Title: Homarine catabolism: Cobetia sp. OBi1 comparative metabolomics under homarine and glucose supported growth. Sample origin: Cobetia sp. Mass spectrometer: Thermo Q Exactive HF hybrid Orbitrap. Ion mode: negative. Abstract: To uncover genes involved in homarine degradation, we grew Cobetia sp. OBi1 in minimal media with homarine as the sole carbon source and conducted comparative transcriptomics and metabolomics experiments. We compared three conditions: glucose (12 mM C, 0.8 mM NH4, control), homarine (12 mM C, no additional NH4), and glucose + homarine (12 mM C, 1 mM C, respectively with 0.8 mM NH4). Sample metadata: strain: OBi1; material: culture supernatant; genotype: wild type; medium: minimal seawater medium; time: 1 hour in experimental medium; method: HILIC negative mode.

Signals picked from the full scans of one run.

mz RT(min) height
147.067 17.98 3.3e5
97.040 17.98 3.3e5
160.051 17.98 3.1e5
186.078 17.98 3.0e5
119.024 17.98 3.0e5
202.073 17.98 2.8e5
93.008 17.98 2.8e5
121.040 17.98 2.7e5
146.072 17.98 2.7e5
177.078 17.98 2.7e5
187.062 17.98 2.5e5
198.078 17.98 2.4e5
161.046 17.98 2.3e5
116.024 17.98 2.3e5
144.056 17.98 2.2e5
172.062 17.98 2.1e5
190.073 17.98 1.9e5
89.013 17.98 1.8e5
166.061 17.98 1.8e5
205.073 17.98 1.6e5
210.079 17.98 1.6e5
120.019 17.98 1.6e5
185.083 17.98 1.6e5
108.056 17.98 1.5e5
191.057 17.98 1.4e5
115.029 17.98 1.3e5
135.030 17.98 1.3e5
119.060 17.98 1.3e5
151.051 17.98 1.2e5
203.093 17.98 1.2e5
200.094 17.98 1.2e5
228.089 17.98 1.2e5
188.057 17.98 1.2e5
204.089 17.98 1.1e5
196.062 17.98 1.0e5
158.072 17.98 9.9e4
159.030 17.98 9.7e4
199.073 17.98 9.0e4
176.057 17.98 8.8e4
137.046 17.98 8.7e4
93.019 17.98 8.4e4
168.041 17.98 8.1e4
241.085 17.98 7.8e4
206.163 17.98 7.6e4
141.030 17.98 7.1e4
180.077 17.98 6.3e4
166.957 17.98 6.3e4
174.067 18.00 1.5e5
211.278 18.00 1.4e5
211.074 18.00 9.0e4
156.056 18.00 8.9e4
255.100 18.00 8.6e4
185.010 18.00 8.3e4
115.003 18.00 7.5e4
162.078 18.00 7.3e4
135.019 18.00 6.3e4
61.115 18.01 3.0e5
246.930 18.01 8.5e4
188.954 18.01 7.3e4
135.035 18.01 6.1e4
61.009 18.03 7.6e4
61.036 18.03 6.5e4
174.078 18.04 8.9e4
108.039 18.06 1.2e5
117.928 18.06 6.3e4
73.028 18.08 2.2e5
154.971 18.08 9.3e4
82.960 18.08 7.5e4
112.985 18.08 7.0e4
109.941 18.09 2.3e5
176.082 18.09 8.9e4
147.030 18.09 8.8e4
146.024 18.09 7.8e4
203.057 18.09 7.6e4
232.084 18.09 6.0e4
186.933 18.11 8.3e4
237.124 18.11 7.3e4
141.000 18.12 2.7e5
115.050 18.12 7.5e4
84.019 18.14 1.6e5
104.024 18.14 1.4e5
136.948 18.14 8.9e4
61.001 18.15 2.7e5
101.035 18.15 8.2e4
159.011 18.15 7.4e4
259.074 18.15 6.7e4
164.082 18.19 1.1e5
143.036 18.19 1.0e5
194.952 18.19 9.6e4
93.045 18.19 6.6e4
61.017 18.20 1.2e5
61.009 18.20 9.8e4
194.906 18.20 8.7e4
158.035 18.20 8.3e4
84.027 18.20 7.7e4
157.011 18.23 1.6e5
112.985 18.23 9.4e4
92.032 18.23 8.7e4
73.016 18.25 9.6e4
227.134 18.26 9.0e4
107.037 18.26 8.1e4
183.067 18.28 1.2e5
162.030 18.28 6.9e4
61.027 18.29 1.0e5
235.122 18.29 6.0e4
121.040 18.31 3.1e5
173.046 18.31 2.1e5
212.132 18.31 1.0e5
200.058 18.31 9.0e4
243.100 18.31 8.3e4
135.019 18.31 6.8e4
113.023 18.31 6.3e4
214.933 18.31 6.0e4
133.040 18.33 1.8e5
158.016 18.33 1.3e5
110.024 18.33 1.0e5
85.040 18.33 8.2e4
123.030 18.33 7.8e4
177.041 18.33 7.3e4
94.040 18.33 7.2e4
112.998 18.34 1.7e5
198.954 18.34 6.6e4
124.058 18.36 6.0e4
325.185 18.39 7.0e4
98.035 18.40 1.4e5
132.019 18.40 7.3e4
149.035 18.40 6.8e4
110.035 18.42 4.6e5
107.024 18.42 4.4e5
124.051 18.42 4.2e5
65.997 18.42 3.5e5
108.019 18.42 3.5e5
149.046 18.42 3.3e5
125.035 18.42 2.8e5
93.008 18.42 2.6e5
69.008 18.42 1.9e5
173.083 18.42 1.8e5
135.030 18.42 1.2e5
104.024 18.42 9.9e4
203.093 18.42 9.0e4
116.034 18.42 7.4e4
180.077 18.42 7.2e4
154.947 18.42 7.1e4
198.023 18.42 6.1e4
94.004 18.44 2.3e5
76.003 18.44 1.9e5
138.030 18.44 1.8e5
139.050 18.44 1.7e5
61.002 18.44 1.7e5
191.093 18.44 1.1e5
151.062 18.44 8.0e4
141.030 18.44 7.7e4
117.045 18.44 7.6e4
154.971 18.45 6.8e4
184.937 18.53 1.7e5
61.017 18.53 1.2e5
293.176 18.53 6.9e4
156.056 18.58 1.4e5
204.089 18.58 1.1e5
146.055 18.58 1.0e5
143.071 18.58 7.0e4
124.059 18.58 6.6e4
237.125 18.61 6.9e4
121.059 18.61 6.3e4
61.036 18.62 9.8e4
61.009 18.65 9.6e4
311.169 18.65 9.1e4
165.078 18.67 1.4e5
107.037 18.67 1.1e5
186.933 18.67 7.5e4
235.122 18.67 7.3e4
92.032 18.67 7.0e4
203.093 18.69 1.2e5
176.046 18.69 1.0e5
158.035 18.69 9.3e4
132.019 18.69 6.4e4
193.073 18.70 1.3e5
166.957 18.72 7.2e4
111.936 18.73 1.0e5
230.105 18.73 8.8e4
185.010 18.73 6.8e4
172.976 18.73 6.8e4
188.954 18.73 6.6e4
215.094 18.73 6.1e4
159.011 18.75 9.9e4
124.040 18.75 7.6e4
112.985 18.75 6.2e4
66.009 18.76 3.8e5
125.035 18.76 2.8e5
178.062 18.76 1.7e5
94.004 18.76 1.5e5
142.040 18.76 1.2e5
196.062 18.76 1.1e5
205.073 18.76 1.1e5
180.077 18.76 9.3e4
177.041 18.76 7.1e4
116.034 18.76 6.4e4
154.061 18.76 6.4e4
325.185 18.76 6.2e4
133.051 18.78 4.3e5
175.062 18.78 4.3e5
90.009 18.78 4.2e5
162.067 18.78 4.0e5
186.078 18.78 3.8e5
147.067 18.78 3.5e5
93.008 18.78 3.3e5
187.062 18.78 3.1e5
160.051 18.78 3.1e5
146.035 18.78 3.0e5
149.046 18.78 3.0e5
177.078 18.78 2.7e5
198.078 18.78 2.6e5
137.035 18.78 2.5e5
133.040 18.78 2.4e5
144.056 18.78 2.4e5
216.089 18.78 2.3e5
173.046 18.78 2.3e5
202.073 18.78 2.2e5
166.062 18.78 2.0e5
173.083 18.78 1.9e5
89.013 18.78 1.9e5
184.063 18.78 1.8e5
201.078 18.78 1.7e5
133.059 18.78 1.5e5
228.089 18.78 1.5e5
243.100 18.78 1.4e5
225.089 18.78 1.4e5
200.094 18.78 1.4e5
191.057 18.78 1.4e5
158.046 18.78 1.3e5
179.057 18.78 1.3e5
169.051 18.78 1.3e5
199.062 18.78 1.1e5
200.057 18.78 1.1e5
147.030 18.78 1.1e5
227.137 18.78 1.1e5
226.073 18.78 1.1e5
115.029 18.78 1.0e5
176.057 18.78 1.0e5
155.036 18.78 9.8e4
172.051 18.78 9.7e4
149.035 18.78 9.5e4
232.084 18.78 9.3e4
255.100 18.78 8.7e4
143.035 18.78 8.4e4
92.032 18.78 8.1e4
135.019 18.78 8.0e4
241.085 18.78 7.7e4
190.061 18.78 7.2e4
93.019 18.78 7.2e4
117.045 18.78 7.1e4
223.074 18.78 6.6e4
185.046 18.78 6.2e4
147.056 18.79 6.6e4
68.024 18.79 6.4e4
280.906 18.81 7.9e4
127.014 18.81 6.0e4
157.011 18.83 1.9e5
82.960 18.84 8.7e4
61.017 18.86 1.1e5
141.000 18.87 2.6e5
134.071 18.89 1.9e5
135.030 18.89 1.3e5
188.939 18.89 6.5e4
65.997 18.92 3.7e5
76.987 18.92 2.3e5
69.008 18.92 2.0e5
140.046 18.92 1.8e5
164.046 18.92 1.6e5
76.003 18.92 1.5e5
127.050 18.92 1.5e5
98.035 18.92 1.4e5
161.082 18.92 1.3e5
227.134 18.92 1.1e5
151.062 18.92 1.1e5
174.078 18.92 9.8e4
164.082 18.92 8.9e4
141.030 18.92 7.8e4
95.024 18.94 5.0e5
107.024 18.94 4.9e5
159.067 18.94 4.7e5
108.019 18.94 3.8e5
111.055 18.94 3.7e5
186.078 18.94 3.6e5
162.067 18.94 3.6e5
121.040 18.94 3.4e5
147.067 18.94 3.0e5
149.046 18.94 2.8e5
187.062 18.94 2.7e5
152.046 18.94 2.4e5
190.073 18.94 2.4e5
111.019 18.94 2.4e5
172.062 18.94 2.1e5
202.073 18.94 1.9e5
144.056 18.94 1.8e5
150.030 18.94 1.7e5
137.046 18.94 1.5e5
135.055 18.94 1.4e5
165.078 18.94 1.4e5
135.067 18.94 1.3e5
119.060 18.94 1.3e5
199.062 18.94 8.7e4
180.078 18.94 7.7e4
73.016 18.94 7.5e4
177.041 18.94 7.3e4
238.095 18.98 8.9e4
112.985 18.98 6.3e4
158.016 19.00 1.1e5
61.001 19.01 3.4e5
154.947 19.01 8.2e4
115.075 19.03 2.6e5
144.975 19.03 8.6e4
238.949 19.03 7.8e4
325.185 19.03 7.0e4
235.122 19.05 7.7e4
284.268 19.05 7.2e4
206.163 19.05 7.0e4
154.971 19.05 6.8e4
262.908 19.09 7.0e4
188.094 19.12 6.9e4
71.013 19.15 9.1e4
141.066 19.17 6.6e4
115.050 19.17 6.3e4
124.051 19.19 3.7e5
159.030 19.19 9.2e4
205.073 19.19 9.0e4
135.035 19.19 7.5e4
199.074 19.19 6.5e4
204.089 19.20 1.2e5
243.100 19.20 7.7e4
174.078 19.20 7.0e4
162.078 19.20 6.7e4
61.027 19.22 1.2e5
61.002 19.23 2.5e5
159.011 19.26 7.7e4
82.960 19.28 8.1e4
215.068 19.28 6.9e4
237.125 19.29 6.0e4
143.071 19.33 9.2e4
259.074 19.33 8.1e4
168.041 19.36 1.1e5
61.027 19.37 1.0e5
156.056 19.39 1.4e5
185.046 19.39 1.2e5
255.100 19.39 1.1e5
142.040 19.39 9.2e4
206.163 19.39 8.4e4
176.057 19.39 7.6e4
61.017 19.39 7.4e4
257.116 19.39 7.4e4
207.088 19.39 6.1e4
187.062 19.40 2.6e5
133.040 19.40 2.2e5
135.055 19.40 1.7e5
232.084 19.40 9.0e4
200.057 19.40 8.1e4
165.041 19.40 7.1e4
99.019 19.42 4.2e5
90.009 19.42 3.5e5
160.051 19.42 2.7e5
166.062 19.42 2.5e5
111.019 19.42 2.5e5
116.024 19.42 2.4e5
184.062 19.42 1.6e5
157.011 19.42 1.5e5
205.073 19.42 1.5e5
164.082 19.42 1.2e5
203.057 19.42 1.2e5
149.035 19.42 1.0e5
199.062 19.42 1.0e5
176.046 19.42 9.7e4
230.105 19.42 8.5e4
115.029 19.42 7.9e4
211.074 19.42 7.2e4
162.030 19.42 6.3e4
65.997 19.44 4.3e5
177.078 19.44 3.1e5
67.029 19.44 2.8e5
113.035 19.44 2.7e5
76.003 19.44 2.0e5
94.004 19.44 2.0e5
104.024 19.44 1.5e5
151.051 19.44 1.4e5
160.062 19.44 1.1e5
141.030 19.44 1.1e5
243.100 19.44 1.1e5
177.041 19.44 8.9e4
79.029 19.44 7.9e4
156.041 19.44 7.8e4
94.040 19.44 7.3e4
143.036 19.44 6.7e4
61.115 19.45 3.2e5
115.050 19.47 8.5e4
99.008 19.47 7.3e4
122.024 19.48 1.4e5
325.185 19.48 9.1e4
61.009 19.48 7.8e4
354.879 19.48 7.0e4
173.046 19.50 2.2e5
123.030 19.50 7.5e4
